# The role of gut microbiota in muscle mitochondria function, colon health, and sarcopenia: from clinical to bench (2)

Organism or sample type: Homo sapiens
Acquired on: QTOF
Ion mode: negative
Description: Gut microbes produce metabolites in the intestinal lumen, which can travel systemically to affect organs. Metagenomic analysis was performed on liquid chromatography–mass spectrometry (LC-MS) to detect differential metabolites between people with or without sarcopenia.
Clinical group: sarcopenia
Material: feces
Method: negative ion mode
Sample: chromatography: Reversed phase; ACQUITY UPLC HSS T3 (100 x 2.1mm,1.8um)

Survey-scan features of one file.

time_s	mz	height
204	395.006	4.4e2
204	115.040	4.4e2
204	113.989	3.0e2
204	430.983	1.2e3
204	1036.992	3.3e2
204	129.056	2.9e2
205	333.061	6.5e2
205	195.069	5.2e2
205	184.883	5.1e2
205	173.082	3.5e2
205	363.969	2.8e2
205	217.857	2.7e2
206	372.213	3.9e2
206	217.863	3.2e2
206	259.118	2.9e2
206	223.845	7.7e2
206	514.891	2.9e2
207	243.897	5.7e2
207	313.133	5.3e2
207	355.187	4.8e2
207	164.071	4.6e2
207	185.875	3.0e2
207	189.859	2.9e2
207	277.155	1.0e3
207	340.151	9.0e2
207	230.139	6.9e2
207	267.088	5.6e2
208	335.943	1.3e3
208	147.081	9.5e2
208	245.058	8.6e2
208	231.064	5.8e2
208	261.133	4.6e2
208	329.030	4.5e2
208	294.059	4.2e2
208	369.886	4.2e2
208	185.039	9.2e2
208	310.024	4.3e2
208	373.917	4.3e2
208	983.990	2.8e2
209	247.118	4.7e2
210	295.118	1.2e3
210	544.243	6.0e2
211	144.045	9.2e2
211	232.059	7.8e2
211	355.187	6.5e2
211	131.038	4.6e2
212	243.124	5.6e2
212	245.895	4.2e2
212	265.075	8.3e2
212	363.941	3.0e2
213	171.066	7.4e2
213	127.077	6.6e2
213	285.099	5.2e2
213	215.093	6.1e2
213	206.082	5.6e2
213	181.839	4.7e2
213	281.248	3.6e2
214	321.904	6.3e2
214	321.146	3.5e2
214	201.026	3.5e2
214	347.149	7.8e2
214	319.907	4.2e2
215	285.928	1.1e3
215	271.948	4.6e2
215	283.930	4.4e2
215	244.043	4.0e2
215	269.913	3.3e2
215	287.925	6.6e2
215	297.132	3.5e2
216	89.007	4.1e2
216	613.131	3.1e2
216	514.322	8.7e2
216	305.105	6.7e2
216	220.846	5.1e2
217	269.951	6.8e2
217	241.144	5.1e2
217	185.875	4.0e2
217	487.304	3.8e2
217	217.852	3.4e2
217	530.227	6.7e2
217	307.085	5.7e2
217	146.091	3.8e2
218	309.101	4.2e2
218	217.107	6.8e2
219	113.988	2.9e2
219	127.077	2.5e2
219	307.930	8.8e2
219	385.908	8.0e2
219	387.905	6.8e2
219	598.355	5.0e2
219	187.037	4.9e2
219	107.051	3.8e2
220	93.035	1.1e3
220	121.066	8.1e2
220	181.050	7.5e2
220	323.044	7.3e2
220	323.901	6.4e2
220	290.928	6.4e2
220	135.045	5.6e2
220	331.118	5.6e2
